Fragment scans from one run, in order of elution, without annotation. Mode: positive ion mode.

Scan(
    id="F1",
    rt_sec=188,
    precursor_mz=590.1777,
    peak_list=[
    (225.0782,76),
    (253.0742,104),
    (270.0768,25),
    (271.0843,259),
    (272.0879,48),
    (286.1078,999),
    (287.1115,177),
    (299.0490,71),
    (342.0623,22),
    (360.0748,59),
    (364.0715,21),
    (378.0861,89),
    (579.1079,50),
    (580.1105,23)
]
)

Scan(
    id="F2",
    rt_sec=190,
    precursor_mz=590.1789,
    peak_list=[
    (225.0795,83),
    (253.0735,119),
    (271.0845,223),
    (272.0883,25),
    (286.1077,999),
    (287.1108,133),
    (288.1153,25),
    (299.0484,78),
    (342.0705,21),
    (346.0641,23),
    (360.0766,86),
    (378.0852,99),
    (551.1147,23),
    (559.2725,25),
    (579.1107,37)
]
)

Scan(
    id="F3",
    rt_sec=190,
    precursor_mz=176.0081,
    peak_list=[
    (86.0067,179),
    (95.0086,999),
    (95.9975,160),
    (97.0008,62),
    (104.0189,89),
    (106.9989,90),
    (108.9918,76),
    (113.0185,76),
    (116.0056,441),
    (117.9987,72),
    (125.0089,210),
    (137.0014,102),
    (172.9697,30)
]
)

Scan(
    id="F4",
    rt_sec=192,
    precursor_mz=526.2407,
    peak_list=[
    (81.0761,27),
    (82.0656,27),
    (119.0870,31),
    (120.0810,39),
    (144.8150,21),
    (145.1036,62),
    (148.0390,919),
    (149.0401,51),
    (178.0483,30),
    (186.1471,34),
    (187.1473,26),
    (189.1760,21),
    (202.0510,148),
    (203.0543,56),
    (224.0798,42),
    (226.0923,28),
    (306.0634,24),
    (323.0771,37),
    (426.0627,23),
    (426.1003,87),
    (466.2214,34),
    (526.2455,999)
]
)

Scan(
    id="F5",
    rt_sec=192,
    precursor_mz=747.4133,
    peak_list=[
    (108.0540,157),
    (261.0768,184),
    (279.1092,205),
    (289.0699,238),
    (290.0789,240),
    (335.0979,204),
    (538.3274,209),
    (558.3088,287),
    (559.3145,320),
    (584.2487,432),
    (591.3500,162),
    (602.3163,278),
    (646.3316,797),
    (647.3280,999),
    (648.3448,420),
    (678.3590,186),
    (688.4217,247),
    (700.3706,192),
    (715.4032,425),
    (716.3983,587),
    (717.4031,264),
    (747.4227,688)
]
)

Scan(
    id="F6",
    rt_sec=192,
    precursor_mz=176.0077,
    peak_list=[
    (76.9973,181),
    (86.0031,227),
    (87.9978,51),
    (95.0084,999),
    (95.0611,58),
    (96.0005,281),
    (97.0048,66),
    (99.1248,48),
    (104.0150,480),
    (108.9922,68),
    (109.9882,41),
    (116.0064,276),
    (125.0098,105),
    (146.0085,45)
]
)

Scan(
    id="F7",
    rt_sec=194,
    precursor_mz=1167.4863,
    peak_list=[
    (106.0296,23),
    (148.0392,95),
    (185.1336,34),
    (202.0503,110),
    (239.1459,34),
    (265.1226,50),
    (266.0810,27),
    (283.1316,27),
    (318.1121,24),
    (386.1734,47),
    (404.1884,34),
    (506.2193,23),
    (566.2408,86),
    (567.2460,27),
    (584.2515,999),
    (585.2552,295),
    (586.2599,46)
]
)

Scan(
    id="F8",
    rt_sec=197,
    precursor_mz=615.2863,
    peak_list=[
    (95.0479,108),
    (97.0624,114),
    (131.0864,136),
    (134.0579,446),
    (143.0727,97),
    (148.0383,999),
    (162.0980,106),
    (166.0464,162),
    (190.0412,102),
    (191.0847,106),
    (227.1408,176),
    (237.1712,150),
    (245.1606,130),
    (271.1071,138),
    (291.1610,127),
    (298.2180,99),
    (309.1442,111),
    (376.1219,120),
    (423.1519,102),
    (464.2298,97),
    (508.2483,169),
    (615.2947,275)
]
)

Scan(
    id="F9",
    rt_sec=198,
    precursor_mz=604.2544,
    peak_list=[
    (106.0291,46),
    (122.0607,27),
    (133.1009,43),
    (145.1009,25),
    (148.0395,207),
    (149.0432,20),
    (173.0975,26),
    (187.1488,45),
    (202.0503,157),
    (267.1375,57),
    (285.1499,25),
    (320.1285,29),
    (332.1284,27),
    (388.1911,44),
    (508.2352,60),
    (526.2448,999),
    (527.2472,213),
    (528.2565,21)
]
)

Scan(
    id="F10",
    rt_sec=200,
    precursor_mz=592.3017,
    peak_list=[
    (106.0284,516),
    (119.0839,93),
    (122.0582,93),
    (123.0656,129),
    (135.1149,148),
    (145.1019,99),
    (157.1002,182),
    (171.1140,93),
    (175.1480,129),
    (185.1335,353),
    (199.1494,123),
    (377.1951,312),
    (378.2032,105),
    (395.2083,318),
    (396.2101,109),
    (455.2254,204),
    (456.2295,121),
    (497.2421,117),
    (514.2470,180),
    (515.2524,999),
    (516.2549,380),
    (557.2627,118)
]
)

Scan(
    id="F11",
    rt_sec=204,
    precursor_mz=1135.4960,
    peak_list=[
    (148.0391,146),
    (187.1483,39),
    (202.0496,136),
    (568.2546,999),
    (569.2585,288),
    (570.2618,44)
]
)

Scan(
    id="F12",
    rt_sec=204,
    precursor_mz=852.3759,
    peak_list=[
    (119.0859,25),
    (148.0388,284),
    (187.1477,31),
    (202.0501,214),
    (203.0507,23),
    (241.1602,26),
    (285.0741,39),
    (568.2550,999),
    (569.2556,355),
    (570.2631,83),
    (751.3685,22),
    (821.4604,27)
]
)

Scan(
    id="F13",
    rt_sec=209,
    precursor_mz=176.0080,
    peak_list=[
    (86.0019,145),
    (95.0089,999),
    (95.9949,56),
    (99.0051,78),
    (104.0148,291),
    (116.0040,202),
    (125.0199,88),
    (146.0063,65)
]
)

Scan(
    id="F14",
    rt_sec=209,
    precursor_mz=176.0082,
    peak_list=[
    (76.9992,63),
    (79.0776,53),
    (86.0055,338),
    (86.9933,269),
    (87.9332,137),
    (95.0099,933),
    (96.0062,87),
    (100.9434,111),
    (103.9949,181),
    (104.0141,999),
    (105.0149,89),
    (108.9942,99),
    (116.0070,670),
    (120.9655,73),
    (125.0096,348),
    (136.9551,82),
    (146.0054,150),
    (170.9658,63)
]
)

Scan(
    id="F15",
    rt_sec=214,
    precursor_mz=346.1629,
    peak_list=[
    (91.0286,21),
    (91.0546,999),
    (92.0587,26),
    (104.0582,35),
    (119.0538,21),
    (131.0504,51),
    (146.0713,54),
    (181.1050,22),
    (191.0901,83),
    (209.0980,484),
    (219.0845,46),
    (247.0744,20),
    (255.1032,61),
    (269.1203,206),
    (270.1210,21)
]
)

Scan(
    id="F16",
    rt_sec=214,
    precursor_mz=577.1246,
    peak_list=[
    (253.0768,43),
    (279.0561,125),
    (297.0668,171),
    (305.0356,45),
    (317.1124,175),
    (323.0452,107),
    (335.1224,116),
    (341.0619,301),
    (351.1255,43),
    (353.1348,83),
    (361.0948,136),
    (379.1046,120),
    (383.0548,154),
    (397.1218,486),
    (401.0551,64),
    (421.1014,210),
    (439.1139,999),
    (440.1183,149),
    (457.1245,384),
    (458.1289,73),
    (499.1213,135),
    (499.1893,43)
]
)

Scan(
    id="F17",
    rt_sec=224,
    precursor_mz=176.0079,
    peak_list=[
    (76.9838,50),
    (81.9964,66),
    (86.0065,282),
    (86.9958,242),
    (89.0033,63),
    (95.0095,999),
    (96.0009,71),
    (104.0143,107),
    (105.0136,59),
    (116.0073,226),
    (117.0087,52),
    (117.9960,42),
    (118.9490,37),
    (125.0079,26)
]
)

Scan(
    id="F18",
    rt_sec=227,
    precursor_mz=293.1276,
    peak_list=[
    (192.0714,21),
    (193.0778,60),
    (205.0751,25),
    (206.0806,24),
    (218.0882,50),
    (231.0941,126),
    (232.1014,100),
    (243.0951,29),
    (244.1015,26),
    (245.1108,29),
    (246.0796,48),
    (247.0883,22),
    (255.0802,30),
    (259.0891,379),
    (260.0974,217),
    (273.1041,46),
    (275.1212,999),
    (276.1241,114),
    (293.1313,196)
]
)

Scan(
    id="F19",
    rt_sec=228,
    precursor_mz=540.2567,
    peak_list=[
    (106.0298,999),
    (108.0355,129),
    (122.0626,202),
    (133.1011,111),
    (135.1185,101),
    (143.0924,128),
    (147.0779,110),
    (148.0412,850),
    (160.0512,97),
    (188.9544,157),
    (195.0618,101),
    (202.0496,175),
    (218.0450,125),
    (233.0724,109),
    (243.1545,112),
    (248.2418,111),
    (267.1436,294),
    (298.1080,590),
    (299.1159,193),
    (318.1268,141),
    (389.1966,148),
    (420.2379,180)
]
)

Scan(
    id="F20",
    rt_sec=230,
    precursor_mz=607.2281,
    peak_list=[
    (87.1156,75),
    (148.0419,47),
    (202.0623,81),
    (247.0631,63),
    (275.1201,158),
    (282.1185,60),
    (315.1129,999),
    (316.0918,64),
    (316.1220,126),
    (318.1692,34),
    (324.0815,52),
    (365.0564,57),
    (393.0646,37),
    (407.1673,35),
    (420.2234,59),
    (430.0945,44),
    (451.2107,78),
    (461.0796,61),
    (489.2158,45),
    (550.1826,47),
    (568.2554,57),
    (589.2316,56)
]
)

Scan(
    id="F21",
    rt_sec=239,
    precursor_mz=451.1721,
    peak_list=[
    (109.0651,30),
    (135.0821,71),
    (150.0350,47),
    (159.0434,32),
    (163.0737,34),
    (177.0196,44),
    (177.0579,28),
    (189.0240,66),
    (189.0553,197),
    (204.0803,44),
    (205.0881,44),
    (207.0327,36),
    (213.0576,104),
    (215.0328,39),
    (231.0663,367),
    (232.0737,52),
    (347.0593,53),
    (362.0786,33),
    (377.1029,60),
    (383.1144,72),
    (395.1161,999),
    (396.1191,184)
]
)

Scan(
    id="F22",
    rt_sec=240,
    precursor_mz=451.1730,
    peak_list=[
    (117.0711,27),
    (135.0807,56),
    (150.0332,60),
    (186.0703,36),
    (189.0189,51),
    (189.0583,198),
    (194.0215,70),
    (207.0358,42),
    (213.0563,107),
    (215.0352,55),
    (216.0454,38),
    (231.0676,210),
    (232.0661,34),
    (245.1175,35),
    (249.0781,53),
    (347.0581,62),
    (363.0859,46),
    (377.1009,42),
    (395.0482,28),
    (395.1159,999),
    (396.1195,198),
    (451.1797,528)
]
)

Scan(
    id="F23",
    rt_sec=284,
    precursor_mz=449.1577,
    peak_list=[
    (169.0632,43),
    (187.0773,49),
    (207.0819,64),
    (213.0543,54),
    (265.0863,42),
    (280.0743,39),
    (288.0774,44),
    (290.0555,45),
    (333.0240,38),
    (339.0410,92),
    (347.0907,65),
    (348.0855,43),
    (353.0558,41),
    (360.0615,46),
    (361.0784,38),
    (375.0874,238),
    (376.0833,38),
    (378.0716,82),
    (379.0764,45),
    (393.0949,999),
    (394.0949,112),
    (449.1577,314)
]
)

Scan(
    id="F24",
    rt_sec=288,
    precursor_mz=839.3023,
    peak_list=[
    (189.0186,57),
    (213.0526,88),
    (231.0646,287),
    (232.0714,43),
    (249.0780,60),
    (285.1100,168),
    (286.1132,30),
    (287.1244,48),
    (347.0891,58),
    (348.0961,41),
    (365.1017,999),
    (366.1038,225),
    (419.1511,57),
    (421.1662,757),
    (422.1684,143),
    (497.1235,236),
    (498.1309,48),
    (523.0953,59),
    (553.1880,57),
    (783.2480,66),
    (784.2502,61),
    (839.3123,82)
]
)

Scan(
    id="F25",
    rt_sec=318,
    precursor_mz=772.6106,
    peak_list=[
    (85.1009,191),
    (87.0426,58),
    (89.0616,281),
    (109.1028,53),
    (133.0837,308),
    (152.9492,57),
    (169.1966,79),
    (177.1112,150),
    (184.0726,109),
    (221.1347,106),
    (310.2117,61),
    (342.3435,107),
    (385.3663,168),
    (429.4012,61),
    (473.1088,58),
    (503.3086,142),
    (624.5023,53),
    (632.6036,65),
    (755.5352,59),
    (755.6166,215),
    (756.5878,140),
    (772.6190,999)
]
)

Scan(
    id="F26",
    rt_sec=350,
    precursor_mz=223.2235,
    peak_list=[
    (79.0468,93),
    (82.0704,103),
    (91.0517,72),
    (92.0613,106),
    (93.0678,222),
    (94.0339,151),
    (94.0749,155),
    (95.0524,75),
    (105.0448,150),
    (105.0736,81),
    (107.0849,289),
    (108.0883,185),
    (121.1066,82),
    (136.0515,78),
    (136.1205,55),
    (149.1303,173),
    (150.1367,999),
    (153.9605,96),
    (154.9371,71),
    (156.9586,95),
    (176.1508,76),
    (206.2006,223)
]
)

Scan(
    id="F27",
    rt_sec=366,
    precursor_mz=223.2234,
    peak_list=[
    (79.0531,95),
    (91.0549,147),
    (93.0691,154),
    (94.0732,162),
    (95.0491,194),
    (95.0835,166),
    (105.0419,209),
    (106.0461,162),
    (106.0740,246),
    (107.0864,182),
    (108.0862,106),
    (110.0881,96),
    (119.0856,163),
    (121.0983,147),
    (122.1051,167),
    (124.1186,111),
    (136.1213,114),
    (149.1324,494),
    (150.1348,999),
    (153.9554,89),
    (164.1516,112),
    (223.2246,235)
]
)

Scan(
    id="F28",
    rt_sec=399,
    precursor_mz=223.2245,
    peak_list=[
    (78.0425,82),
    (81.0724,162),
    (91.0551,193),
    (93.0582,99),
    (93.0723,115),
    (94.0720,211),
    (95.0872,193),
    (96.0905,94),
    (105.0699,91),
    (106.0777,117),
    (107.0858,98),
    (109.0943,101),
    (110.1059,143),
    (121.1015,100),
    (123.1195,114),
    (132.9582,120),
    (136.1150,163),
    (137.1329,99),
    (149.1366,312),
    (150.1381,999),
    (206.2009,86),
    (207.2069,85)
]
)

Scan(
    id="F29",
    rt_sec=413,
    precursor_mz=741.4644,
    peak_list=[
    (147.1167,34),
    (251.0406,39),
    (307.1067,38),
    (327.0741,145),
    (328.0822,43),
    (363.1577,22),
    (383.1372,360),
    (384.1395,78),
    (439.1983,415),
    (440.2065,122),
    (495.2628,716),
    (496.2647,249),
    (497.2666,21),
    (551.3262,510),
    (552.3292,143),
    (607.3848,693),
    (608.3920,214),
    (609.3878,23),
    (663.4503,999),
    (664.4564,418),
    (665.4566,41)
]
)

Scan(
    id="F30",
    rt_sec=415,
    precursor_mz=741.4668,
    peak_list=[
    (119.0883,24),
    (147.1138,111),
    (251.0463,91),
    (307.1092,71),
    (327.0744,164),
    (363.1590,29),
    (383.1357,465),
    (384.1455,82),
    (439.1986,517),
    (440.2027,111),
    (441.2078,32),
    (495.2618,764),
    (496.2652,228),
    (497.2722,45),
    (551.2743,33),
    (551.3243,360),
    (552.3270,194),
    (607.3867,586),
    (608.3914,234),
    (663.4498,999),
    (664.4558,330),
    (685.4296,35)
]
)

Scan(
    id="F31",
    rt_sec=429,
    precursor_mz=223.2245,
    peak_list=[
    (79.0604,94),
    (81.0719,108),
    (91.0471,91),
    (93.0692,318),
    (95.0745,240),
    (96.0904,134),
    (106.0440,113),
    (106.0752,112),
    (107.0847,340),
    (108.0803,161),
    (109.1020,310),
    (110.1006,276),
    (119.0577,217),
    (120.0661,93),
    (122.1010,84),
    (124.1177,91),
    (136.1218,123),
    (149.1321,438),
    (149.1752,85),
    (150.1337,999),
    (206.1992,296),
    (223.2210,152)
]
)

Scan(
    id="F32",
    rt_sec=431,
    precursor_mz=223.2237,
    peak_list=[
    (91.0550,232),
    (92.0571,81),
    (93.0649,87),
    (94.0698,89),
    (95.0837,155),
    (96.0899,143),
    (105.0739,87),
    (107.0839,309),
    (108.0840,424),
    (109.0894,102),
    (116.9709,62),
    (120.0713,150),
    (121.0987,204),
    (122.1013,219),
    (134.1072,136),
    (137.1205,79),
    (149.1306,504),
    (150.1351,999),
    (151.1339,70),
    (164.1537,54),
    (206.1951,542)
]
)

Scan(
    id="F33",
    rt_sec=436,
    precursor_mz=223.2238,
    peak_list=[
    (81.0696,74),
    (92.0590,74),
    (93.0683,207),
    (94.0735,75),
    (105.0446,64),
    (106.0747,71),
    (107.0853,209),
    (108.0885,98),
    (109.0663,33),
    (109.1014,66),
    (110.1022,50),
    (119.0575,65),
    (133.1007,63),
    (136.1188,140),
    (138.1429,63),
    (149.1309,177),
    (150.1344,999),
    (163.1418,61),
    (164.1513,96),
    (206.1875,97)
]
)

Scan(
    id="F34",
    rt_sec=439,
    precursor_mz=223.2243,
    peak_list=[
    (79.0523,42),
    (82.0738,221),
    (93.0687,88),
    (94.0648,135),
    (95.0848,88),
    (96.0895,117),
    (105.0429,336),
    (107.0852,422),
    (108.0843,157),
    (109.0984,167),
    (110.1039,271),
    (122.1027,176),
    (123.1141,156),
    (135.1168,56),
    (149.1334,260),
    (150.1350,999),
    (206.1946,189)
]
)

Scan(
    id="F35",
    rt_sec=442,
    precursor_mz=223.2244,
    peak_list=[
    (80.0586,96),
    (81.0691,58),
    (82.0709,70),
    (93.0669,183),
    (94.0704,63),
    (95.0854,149),
    (105.0678,264),
    (106.0468,93),
    (107.0851,361),
    (108.0878,154),
    (120.0840,67),
    (121.0978,150),
    (123.1122,93),
    (135.1136,68),
    (136.1173,58),
    (149.1296,205),
    (150.1335,999),
    (156.9629,107),
    (205.1944,79),
    (206.1990,217),
    (223.2228,91)
]
)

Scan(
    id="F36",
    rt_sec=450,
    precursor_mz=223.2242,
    peak_list=[
    (81.0681,73),
    (83.0864,102),
    (91.0518,197),
    (93.0688,126),
    (95.0845,58),
    (105.0204,55),
    (105.0447,236),
    (105.0693,96),
    (106.0708,79),
    (107.0881,125),
    (108.0873,252),
    (121.0984,142),
    (122.1025,121),
    (123.1155,54),
    (124.1184,61),
    (135.1124,69),
    (149.1317,335),
    (150.1347,999),
    (151.1364,87),
    (157.0988,77),
    (206.1949,322),
    (223.2272,149)
]
)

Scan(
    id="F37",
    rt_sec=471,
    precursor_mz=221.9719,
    peak_list=[
    (79.0530,203),
    (81.0691,78),
    (84.9601,177),
    (91.0516,125),
    (93.0669,236),
    (94.0777,135),
    (102.9113,70),
    (105.0438,99),
    (105.0705,66),
    (106.9059,108),
    (107.0833,596),
    (121.1019,192),
    (122.9386,105),
    (123.1226,102),
    (138.9334,64),
    (145.0768,68),
    (149.1314,999),
    (152.9478,79),
    (154.9665,77),
    (162.9681,68),
    (198.9953,114),
    (205.1951,341)
]
)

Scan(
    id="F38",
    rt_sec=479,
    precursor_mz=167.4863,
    peak_list=[
    (80.0202,160),
    (87.0220,140),
    (91.9847,118),
    (92.9450,163),
    (100.0045,278),
    (101.0055,135),
    (101.9974,849),
    (102.9963,416),
    (108.0173,999),
    (109.0043,386),
    (110.0104,128),
    (111.0040,219),
    (120.9813,385),
    (121.0152,133),
    (122.9767,129),
    (124.9903,163),
    (128.9336,107),
    (137.9248,200),
    (138.0204,108),
    (151.9942,108),
    (152.9547,109),
    (155.9910,163)
]
)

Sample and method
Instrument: Maxis II HD Bruker q-TOF
Run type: standard
Material: 2-hydroxy-1,3-dimethoxy-10-methylacridin-9-one
Project: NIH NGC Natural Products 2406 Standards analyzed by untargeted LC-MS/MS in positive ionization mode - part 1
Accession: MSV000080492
